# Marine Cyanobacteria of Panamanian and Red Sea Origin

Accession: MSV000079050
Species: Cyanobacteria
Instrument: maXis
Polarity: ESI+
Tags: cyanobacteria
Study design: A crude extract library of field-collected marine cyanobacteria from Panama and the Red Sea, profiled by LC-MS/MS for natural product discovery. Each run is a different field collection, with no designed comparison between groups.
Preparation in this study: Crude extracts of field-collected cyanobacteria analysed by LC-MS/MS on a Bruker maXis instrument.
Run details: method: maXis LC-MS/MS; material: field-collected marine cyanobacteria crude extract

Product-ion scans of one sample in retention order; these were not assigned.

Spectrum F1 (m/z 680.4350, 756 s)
| m/z (Th) | Relative |
| :-: | :-: |
| 680.425 | 999 |
| 678.643 | 40 |
| 678.453 | 65 |
| 677.558 | 43 |
| 677.467 | 31 |
| 676.520 | 34 |
| 660.587 | 29 |
| 522.395 | 28 |
| 521.388 | 33 |
| 482.300 | 64 |
| 481.305 | 74 |
| 466.328 | 31 |
| 465.335 | 60 |
| 427.176 | 51 |
| 426.180 | 134 |
| 425.188 | 97 |
| 424.187 | 235 |
| 416.392 | 28 |
| 391.265 | 36 |
| 353.209 | 49 |
| 335.194 | 38 |
| 279.137 | 30 |
| 223.110 | 60 |
| 222.110 | 158 |
| 200.129 | 34 |
| 185.118 | 40 |
| 140.109 | 30 |
| 121.104 | 42 |

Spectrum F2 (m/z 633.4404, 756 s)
| m/z (Th) | Relative |
| :-: | :-: |
| 633.435 | 999 |
| 631.578 | 112 |
| 631.464 | 113 |
| 631.397 | 56 |
| 630.492 | 84 |
| 630.426 | 67 |
| 586.472 | 83 |
| 523.327 | 206 |
| 522.313 | 54 |
| 521.309 | 299 |
| 461.315 | 84 |
| 409.186 | 109 |
| 407.232 | 69 |
| 370.364 | 84 |
| 356.287 | 63 |
| 319.225 | 63 |
| 295.295 | 89 |
| 167.077 | 64 |
| 166.090 | 93 |
| 159.119 | 82 |
| 146.117 | 133 |
| 145.107 | 89 |
| 122.099 | 67 |
| 118.090 | 76 |

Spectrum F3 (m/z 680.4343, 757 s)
| m/z (Th) | Relative |
| :-: | :-: |
| 680.427 | 999 |
| 678.670 | 23 |
| 678.442 | 29 |
| 678.218 | 17 |
| 677.940 | 15 |
| 677.547 | 42 |
| 677.496 | 17 |
| 677.445 | 58 |
| 662.616 | 16 |
| 616.283 | 21 |
| 605.453 | 16 |
| 484.312 | 17 |
| 483.299 | 25 |
| 482.305 | 57 |
| 481.304 | 69 |
| 427.184 | 37 |
| 426.186 | 101 |
| 425.190 | 100 |
| 424.187 | 246 |
| 424.114 | 22 |
| 230.096 | 24 |
| 225.063 | 46 |
| 223.108 | 18 |
| 222.110 | 160 |
| 200.130 | 26 |
| 179.107 | 26 |
| 177.148 | 22 |
| 173.111 | 23 |

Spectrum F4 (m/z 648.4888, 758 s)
| m/z (Th) | Relative |
| :-: | :-: |
| 648.483 | 999 |
| 646.533 | 229 |
| 646.423 | 163 |
| 645.589 | 99 |
| 645.491 | 171 |
| 634.658 | 90 |
| 631.579 | 99 |
| 575.413 | 83 |
| 481.263 | 76 |
| 441.283 | 84 |
| 378.276 | 85 |
| 378.225 | 68 |
| 347.175 | 129 |
| 304.153 | 140 |
| 291.111 | 89 |
| 287.147 | 120 |
| 286.142 | 145 |
| 280.276 | 74 |
| 264.274 | 78 |
| 263.131 | 66 |
| 245.114 | 92 |
| 228.127 | 78 |
| 226.119 | 99 |
| 191.124 | 117 |
| 190.124 | 201 |
| 190.049 | 78 |
| 161.076 | 73 |
| 107.091 | 73 |

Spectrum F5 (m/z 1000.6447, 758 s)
| m/z (Th) | Relative |
| :-: | :-: |
| 1000.633 | 999 |
| 998.721 | 175 |
| 997.657 | 145 |
| 997.476 | 76 |
| 996.757 | 72 |
| 996.684 | 70 |
| 944.616 | 72 |
| 942.634 | 106 |
| 941.629 | 106 |
| 940.618 | 158 |
| 921.135 | 77 |
| 563.335 | 69 |
| 518.273 | 62 |
| 478.272 | 64 |
| 444.201 | 98 |
| 426.198 | 85 |
| 416.214 | 65 |
| 406.229 | 62 |
| 402.186 | 82 |
| 398.195 | 134 |
| 386.201 | 76 |
| 370.207 | 98 |
| 358.204 | 65 |
| 300.265 | 81 |
| 256.183 | 77 |
| 254.144 | 76 |
| 223.096 | 86 |
| 105.072 | 77 |

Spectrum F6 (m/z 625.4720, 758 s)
| m/z (Th) | Relative |
| :-: | :-: |
| 625.463 | 999 |
| 623.656 | 113 |
| 623.513 | 93 |
| 623.455 | 70 |
| 622.638 | 109 |
| 607.531 | 65 |
| 605.656 | 53 |
| 604.604 | 92 |
| 369.188 | 84 |
| 366.154 | 67 |
| 356.185 | 46 |
| 342.187 | 105 |
| 324.325 | 98 |
| 317.114 | 47 |
| 312.320 | 53 |
| 311.354 | 127 |
| 310.346 | 199 |
| 264.270 | 80 |
| 258.192 | 65 |
| 236.240 | 48 |
| 215.143 | 66 |
| 210.186 | 76 |
| 209.117 | 54 |
| 179.030 | 45 |
| 164.066 | 65 |
| 140.107 | 177 |
| 137.087 | 67 |
| 107.087 | 68 |

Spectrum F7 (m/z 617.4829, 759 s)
| m/z (Th) | Relative |
| :-: | :-: |
| 617.474 | 999 |
| 615.576 | 41 |
| 615.486 | 92 |
| 615.450 | 143 |
| 614.550 | 31 |
| 614.515 | 37 |
| 614.468 | 28 |
| 614.355 | 27 |
| 600.535 | 31 |
| 598.557 | 33 |
| 502.149 | 26 |
| 496.406 | 26 |
| 495.398 | 36 |
| 393.208 | 27 |
| 363.212 | 27 |
| 362.237 | 50 |
| 361.234 | 322 |
| 319.688 | 25 |
| 315.198 | 49 |
| 296.171 | 27 |
| 291.151 | 31 |
| 263.160 | 108 |
| 251.047 | 32 |
| 227.195 | 35 |
| 210.114 | 27 |
| 200.013 | 26 |
| 195.149 | 29 |
| 145.104 | 32 |

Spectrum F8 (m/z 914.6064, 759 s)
| m/z (Th) | Relative |
| :-: | :-: |
| 914.596 | 999 |
| 912.672 | 127 |
| 911.649 | 140 |
| 910.632 | 78 |
| 859.619 | 96 |
| 858.605 | 132 |
| 857.614 | 186 |
| 855.566 | 117 |
| 854.578 | 137 |
| 805.521 | 99 |
| 742.432 | 81 |
| 419.187 | 94 |
| 418.182 | 261 |
| 400.176 | 118 |
| 390.270 | 79 |
| 390.189 | 97 |
| 351.108 | 404 |
| 333.093 | 128 |
| 326.171 | 108 |
| 324.120 | 86 |
| 311.114 | 184 |
| 308.170 | 104 |
| 305.102 | 107 |
| 293.169 | 86 |
| 287.093 | 87 |
| 265.105 | 77 |
| 259.095 | 86 |
| 122.099 | 88 |

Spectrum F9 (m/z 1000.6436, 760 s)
| m/z (Th) | Relative |
| :-: | :-: |
| 1000.631 | 999 |
| 998.718 | 216 |
| 998.693 | 102 |
| 998.670 | 68 |
| 997.717 | 166 |
| 997.671 | 156 |
| 996.703 | 102 |
| 943.656 | 119 |
| 941.627 | 84 |
| 940.607 | 91 |
| 940.521 | 84 |
| 826.592 | 87 |
| 477.320 | 91 |
| 468.213 | 84 |
| 466.803 | 95 |
| 464.238 | 95 |
| 462.199 | 95 |
| 454.282 | 78 |
| 444.202 | 136 |
| 405.214 | 82 |
| 404.204 | 92 |
| 398.195 | 105 |
| 380.207 | 112 |
| 347.144 | 97 |
| 336.193 | 82 |
| 332.186 | 97 |
| 276.084 | 81 |
| 255.225 | 98 |

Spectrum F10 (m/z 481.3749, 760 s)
| m/z (Th) | Relative |
| :-: | :-: |
| 479.406 | 530 |
| 479.368 | 546 |
| 479.240 | 999 |
| 479.192 | 593 |
| 476.235 | 296 |
| 313.193 | 585 |
| 312.176 | 406 |
| 263.195 | 375 |

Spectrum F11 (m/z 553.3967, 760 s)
| m/z (Th) | Relative |
| :-: | :-: |
| 553.391 | 999 |
| 551.635 | 30 |
| 551.414 | 6 |
| 551.373 | 17 |
| 550.629 | 41 |
| 550.530 | 10 |
| 550.404 | 7 |
| 537.255 | 8 |
| 534.533 | 9 |
| 508.283 | 7 |
| 466.941 | 7 |
| 339.313 | 6 |
| 338.305 | 19 |
| 315.182 | 17 |
| 314.310 | 7 |
| 314.185 | 50 |
| 313.182 | 203 |
| 313.102 | 8 |
| 312.288 | 9 |
| 312.173 | 16 |
| 311.292 | 12 |
| 308.289 | 8 |
| 264.207 | 8 |
| 263.199 | 12 |
| 215.079 | 7 |
| 177.167 | 7 |
| 122.097 | 8 |
| 109.103 | 9 |

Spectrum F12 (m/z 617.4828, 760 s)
| m/z (Th) | Relative |
| :-: | :-: |
| 617.474 | 999 |
| 615.578 | 39 |
| 615.510 | 49 |
| 615.442 | 135 |
| 614.446 | 39 |
| 598.556 | 56 |
| 574.451 | 54 |
| 573.466 | 28 |
| 553.375 | 44 |
| 552.453 | 37 |
| 531.414 | 28 |
| 395.205 | 54 |
| 378.187 | 28 |
| 377.191 | 30 |
| 362.242 | 99 |
| 361.235 | 286 |
| 359.936 | 40 |
| 317.208 | 39 |
| 264.276 | 33 |
| 263.165 | 66 |
| 262.183 | 30 |
| 242.076 | 30 |
| 224.064 | 37 |
| 177.124 | 30 |
| 153.088 | 28 |
| 151.075 | 58 |
| 145.098 | 28 |
| 105.076 | 37 |
